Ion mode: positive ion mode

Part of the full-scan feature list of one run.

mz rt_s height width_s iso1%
537.183 823 1.5e1 5 -
167.984 824 1.0e1 5 -
244.881 824 1.3e1 3 -
539.188 825 5.0e1 4 -
145.956 825 2.5e1 13 -
417.239 826 1.4e1 18 -
138.978 826 1.3e1 4 -
795.509 826 1.0e1 4 -
128.950 826 9.1e0 8 -
142.989 827 1.6e1 11 -
244.887 828 1.1e1 11 -
137.968 828 1.3e1 5 -
457.230 829 1.0e1 3 -
165.993 829 1.6e1 3 -
101.009 829 1.2e1 8 -
101.505 830 1.2e1 7 -
137.963 830 1.0e1 5 -
245.880 831 2.3e1 5 -
144.988 831 1.0e1 4 -
241.886 832 2.1e1 6 -
223.987 833 2.3e1 23 -
101.070 834 1.8e1 24 -
156.992 834 1.2e1 6 -
100.011 835 2.2e1 37 -
138.977 835 1.4e1 11 -
117.962 835 1.0e1 3 -
145.952 835 2.5e1 5 -
245.884 835 2.0e1 4 -
141.987 836 4.7e1 8 -
186.978 836 3.6e1 13 -
142.994 836 1.6e1 3 -
241.889 836 2.9e1 9 -
156.988 837 1.3e1 13 -
619.435 838 1.1e1 5 -
117.960 839 1.8e1 7 -
337.277 839 1.2e1 5 -
145.958 840 2.5e1 3 -
113.963 840 1.3e1 12 -
154.966 840 1.2e1 6 -
101.069 840 1.5e1 3 -
245.877 841 2.4e1 13 -
313.907 842 1.4e1 3 -
464.421 842 1.0e1 3 -
101.005 843 1.3e1 3 -
494.169 843 1.2e1 3 -
445.118 844 2.0e1 3 -
141.983 844 4.6e1 14 -
142.989 844 2.0e1 4 -
337.276 845 1.7e1 8 -
494.464 845 1.0e1 5 -
352.330 846 1.6e1 3 -
113.966 846 1.5e1 4 -
101.507 846 1.4e1 8 -
284.910 846 2.3e1 7 -
158.965 846 1.6e1 7 -
137.968 846 1.4e1 3 -
156.992 847 1.6e1 6 -
578.571 847 1.1e1 3 -
352.318 848 2.2e1 4 -
355.282 848 1.2e1 5 -
245.885 848 2.4e1 8 -
606.575 849 1.0e1 6 -
115.965 849 2.8e1 7 -
223.992 849 1.7e1 4 -
137.964 851 1.0e1 8 -
165.988 851 2.4e1 9 -
182.963 852 4.4e1 5 -
113.963 852 1.3e1 9 -
256.914 853 1.4e1 11 -
243.885 853 5.3e1 26 -
142.991 853 1.6e1 7 -
733.453 853 1.6e1 3 -
158.959 853 1.2e1 6 -
564.555 854 1.1e1 6 -
337.262 855 9.1e0 4 -
100.957 857 1.3e1 5 -
355.293 857 1.0e1 4 -
114.015 857 9.4e0 3 -
243.883 858 5.4e1 5 -
450.405 858 9.1e0 4 -
145.956 858 2.6e1 14 -
156.988 858 1.3e1 8 -
622.623 858 1.0e1 7 -
186.979 859 3.7e1 16 -
142.987 859 2.0e1 8 -
101.507 859 1.7e1 2 -
144.987 859 1.3e1 5 -
606.590 859 1.2e1 6 -
550.527 859 1.1e1 5 -
337.265 860 1.0e1 4 -
536.508 860 1.0e1 3 -
165.990 860 1.7e1 5 -
548.519 860 1.0e1 4 -
487.351 861 1.3e1 3 -
223.987 862 3.1e1 9 -
144.984 862 1.7e1 3 -
480.452 862 1.4e1 3 -
138.981 862 1.2e1 9 -
538.526 862 9.1e0 5 -
443.338 863 2.2e1 5 -
158.964 863 1.8e1 6 -
566.571 863 1.5e1 4 -
494.461 863 1.0e1 6 -
140.995 863 5.1e1 51 -
487.363 863 1.5e1 4 -
295.889 864 1.4e1 11 -
532.479 864 1.3e1 4 -
522.501 864 1.3e1 4 -
648.645 864 1.2e1 8 -
185.986 864 1.1e1 6 -
452.415 864 1.0e1 6 -
482.462 864 1.0e1 2 -
138.978 865 1.6e1 6 -
590.568 865 1.4e1 6 -
284.911 866 2.8e1 15 -
125.974 866 1.1e1 7 -
646.617 866 1.0e1 4 -
504.457 866 1.0e1 7 -
618.593 866 1.2e1 8 -
650.655 866 1.1e1 3 -
541.181 867 1.7e1 5 -
534.489 867 1.0e1 6 -
594.595 867 1.9e1 12 -
241.888 867 1.8e1 9 -
245.883 869 2.7e1 18 -
540.186 869 2.0e1 3 -
223.994 869 2.0e1 3 -
518.472 869 1.4e1 2 -
580.587 869 1.4e1 4 -
137.964 869 1.1e1 4 -
478.431 869 1.2e1 6 -
546.487 869 1.1e1 3 -
590.555 870 1.6e1 8 -
578.545 870 1.5e1 6 -
579.554 870 1.0e1 4 -
520.485 870 1.5e1 5 -
313.906 870 1.1e1 3 -
182.960 871 3.3e1 5 -
506.252 871 2.9e1 5 -
552.541 871 1.6e1 3 -
554.557 871 1.5e1 4 -
284.908 871 2.7e1 5 -
548.517 871 1.5e1 6 -
534.500 871 1.2e1 5 -
144.984 872 1.4e1 8 -
478.443 872 1.2e1 5 -
290.611 872 1.8e1 3 -
302.976 872 1.4e1 4 -
592.570 872 1.3e1 5 -
527.240 872 1.2e1 3 -
532.471 872 1.1e1 6 -
466.262 873 5.1e1 8 -
524.513 873 1.4e1 3 -
566.555 873 1.6e1 3 -
616.570 873 1.3e1 5 -
542.192 874 1.5e1 5 -
562.528 874 1.3e1 4 -
613.216 874 9.4e0 4 -
540.196 874 3.2e1 9 -
270.596 874 2.0e1 5 -
594.603 874 1.7e1 3 -
588.541 874 1.1e1 9 -
182.964 875 2.8e1 4 -
578.193 875 1.3e1 5 -
537.197 875 1.3e1 3 -
145.956 875 3.6e1 21 -
541.186 875 3.6e1 7 -
117.962 875 1.4e1 14 -
506.468 875 1.3e1 4 -
616.578 875 1.3e1 5 -
101.962 875 9.7e0 6 -
666.674 876 1.0e1 4 -
271.093 876 3.0e1 14 -
522.511 876 2.2e1 2 -
639.129 876 2.1e1 4 -
608.604 876 1.8e1 2 -
457.302 876 1.5e1 5 -
610.626 876 1.3e1 7 -
113.964 876 1.0e1 5 -
138.980 876 9.1e0 5 -
540.185 877 2.7e1 9 -
507.254 877 1.6e1 4 -
291.611 877 1.2e1 5 -
186.981 877 3.7e1 13 -
632.613 877 1.3e1 6 -
646.614 877 1.2e1 4 -
644.619 877 1.1e1 2 -
284.913 878 2.7e1 6 -
290.611 878 1.9e1 9 -
594.584 878 1.9e1 3 -
685.123 878 1.9e1 4 -
548.506 878 1.4e1 10 -
593.577 878 1.0e1 6 -
578.569 879 2.1e1 7 -
538.529 879 1.5e1 7 -
540.536 879 1.3e1 4 -
536.183 879 1.1e1 6 -
101.006 879 9.5e0 6 -
520.494 879 1.3e1 4 -
582.587 880 1.4e1 4 -
637.299 880 5.6e1 4 55
506.255 880 4.2e1 14 -
567.544 880 1.7e1 6 -
313.272 881 2.4e1 3 -
608.614 881 2.2e1 3 -
413.284 881 2.0e1 5 -
580.571 881 2.3e1 10 -
650.649 881 1.9e1 3 -
536.527 881 1.9e1 8 -
524.516 881 1.7e1 4 -
687.117 881 1.2e1 3 -
658.620 881 1.1e1 7 -
284.911 882 3.2e1 7 -
639.122 882 2.3e1 5 -
110.016 882 1.5e1 11 -
501.341 882 1.1e1 4 -
494.465 882 2.5e1 4 -
449.252 882 1.9e1 5 -
540.551 882 1.8e1 4 -
676.672 882 1.1e1 4 -
102.128 882 1.0e1 4 -
223.986 883 2.2e1 7 -
634.620 883 1.8e1 8 -
660.640 883 1.6e1 5 -
623.644 883 1.1e1 6 -
100.957 883 1.0e1 10 -
506.468 883 2.2e1 8 -
270.596 883 1.8e1 7 -
927.242 883 1.5e1 7 -
478.433 883 1.4e1 11 -
302.975 883 1.2e1 8 -
526.518 883 1.1e1 5 -
607.180 883 9.1e0 5 -
140.995 884 5.3e1 20 -
507.264 884 2.7e1 3 -
606.587 884 1.7e1 5 -
553.546 884 1.0e1 4 -
483.268 884 2.6e1 11 -
660.646 884 1.6e1 8 -
113.963 884 1.4e1 6 -
452.424 884 1.0e1 4 -
505.456 884 1.0e1 5 -
141.986 885 4.7e1 6 -
576.550 885 2.2e1 17 -
596.613 885 1.9e1 8 -
538.523 885 1.7e1 5 -
569.581 885 1.1e1 4 -
245.879 885 2.6e1 3 -
480.448 885 2.2e1 2 -
466.429 885 1.5e1 6 -
618.601 886 2.5e1 3 -
467.270 886 1.8e1 11 -
554.557 886 1.8e1 4 -
518.469 886 1.7e1 12 -
602.565 886 1.5e1 7 -
578.191 886 1.2e1 4 -
672.640 886 1.0e1 5 -
630.595 886 1.6e1 8 -
512.521 886 1.1e1 4 -
649.639 887 1.0e1 5 -
290.606 887 1.9e1 7 -
542.193 887 1.6e1 5 -
688.671 887 1.1e1 5 -
484.475 888 1.2e1 4 -
509.486 888 1.1e1 10 -
686.663 888 1.1e1 9 -
467.277 888 2.2e1 4 -
449.261 888 2.2e1 6 -
523.497 888 1.9e1 3 -
520.487 889 2.6e1 4 -
524.511 889 2.4e1 5 -
527.233 889 1.9e1 21 -
607.602 889 1.3e1 2 -
273.165 889 1.2e1 5 -
496.484 889 2.4e1 7 -
241.887 889 2.2e1 8 -
538.537 889 2.1e1 6 -
642.596 889 1.4e1 3 -
284.908 890 3.2e1 5 -
271.095 890 2.6e1 5 27
566.555 890 2.3e1 8 -
165.988 890 2.2e1 4 -
537.511 890 1.2e1 4 -
656.610 890 1.2e1 4 -
690.699 890 1.0e1 7 -
540.191 890 2.5e1 4 -
468.458 890 1.9e1 3 -
485.277 890 1.4e1 5 -
635.626 890 1.4e1 4 -
504.444 890 1.2e1 7 -
137.964 890 9.1e0 7 -
182.961 891 3.3e1 16 -
568.574 891 2.3e1 5 -
286.905 891 1.7e1 10 -
521.494 891 1.7e1 4 -
544.484 891 1.6e1 4 -
624.655 891 1.5e1 5 -
672.659 891 1.3e1 5 -
182.189 891 1.2e1 20 -
588.539 891 1.8e1 8 -
590.559 892 2.9e1 6 -
592.567 892 2.5e1 4 -
522.496 892 2.2e1 5 -
508.265 892 2.0e1 6 -
483.467 892 1.6e1 4 -
632.601 892 2.9e1 5 -
536.518 892 2.3e1 4 -
546.493 892 2.3e1 9 -
622.629 892 2.0e1 9 -
543.190 892 1.8e1 3 -
284.912 893 3.7e1 5 -
510.505 893 2.6e1 7 -
641.130 893 1.9e1 6 -
687.127 893 1.6e1 5 -
619.585 893 1.3e1 4 -
245.882 893 4.4e1 8 22
311.258 893 4.4e1 5 -
534.492 893 2.3e1 7 -
647.443 893 1.8e1 5 -
535.497 893 1.6e1 6 -
433.227 893 1.4e1 9 -
556.570 893 1.4e1 4 -
707.094 893 1.0e1 4 -
566.566 894 3.0e1 15 -
554.553 894 2.7e1 3 -
578.566 894 2.6e1 5 -
302.982 894 2.5e1 8 -
564.540 894 2.4e1 6 -
480.456 894 1.8e1 5 -
644.608 894 1.8e1 8 -
660.634 894 2.0e1 4 -
767.451 894 1.6e1 4 -
553.547 894 1.5e1 4 -
549.522 894 1.3e1 8 -
647.643 894 1.1e1 5 -
656.615 894 1.1e1 3 -
494.468 895 2.5e1 7 -
623.636 895 1.2e1 2 -
508.483 896 3.7e1 14 -
580.571 896 3.0e1 7 -
634.632 896 2.8e1 9 -
608.606 896 2.2e1 3 -
639.133 896 2.1e1 5 -
511.505 896 1.7e1 5 -
652.642 896 1.7e1 9 -
485.298 896 1.4e1 4 -
533.473 896 9.3e0 6 -
245.878 896 4.6e1 3 -
520.484 896 2.8e1 3 -
610.622 896 2.0e1 9 -
492.453 896 1.8e1 5 -
558.512 896 1.4e1 5 -
167.985 897 1.5e1 8 -
579.565 897 1.3e1 4 -
495.474 897 1.0e1 5 -
554.563 897 2.7e1 9 -
506.473 897 2.3e1 8 -
591.560 897 2.0e1 10 -
612.643 897 1.4e1 3 -
592.586 898 3.0e1 6 -
565.544 898 1.5e1 7 -
589.546 898 1.4e1 5 -
354.335 898 1.3e1 5 -
637.648 898 1.2e1 4 -
620.616 898 3.0e1 13 -
630.598 898 2.4e1 5 59
647.428 898 2.3e1 7 -
602.567 898 2.0e1 10 -
600.553 898 1.5e1 3 -
690.680 898 1.3e1 5 -
102.506 898 9.1e0 3 -
608.609 899 2.9e1 5 -
540.544 899 2.5e1 7 -
598.454 899 2.2e1 7 -
313.908 899 2.0e1 6 -
544.484 899 1.7e1 3 -
529.244 899 1.5e1 4 -
586.523 899 1.5e1 4 -
527.229 899 1.4e1 6 -
137.964 899 1.1e1 3 -
524.510 899 2.9e1 3 -
568.567 899 2.6e1 8 -
496.487 899 2.6e1 5 -
485.284 899 1.9e1 6 -
504.455 899 1.9e1 4 -
113.963 899 1.7e1 5 -
542.211 899 1.5e1 3 120
113.515 899 1.4e1 6 -
273.160 899 1.3e1 5 -
606.597 900 3.2e1 9 -
576.544 900 2.9e1 18 -
582.595 900 2.9e1 5 -
494.475 900 2.8e1 5 -
590.565 900 2.2e1 4 -
715.188 900 1.6e1 4 -
692.691 900 1.4e1 4 -
376.326 900 1.4e1 5 -
512.522 900 2.2e1 8 -
588.564 900 1.8e1 6 -
691.670 900 9.4e0 4 -
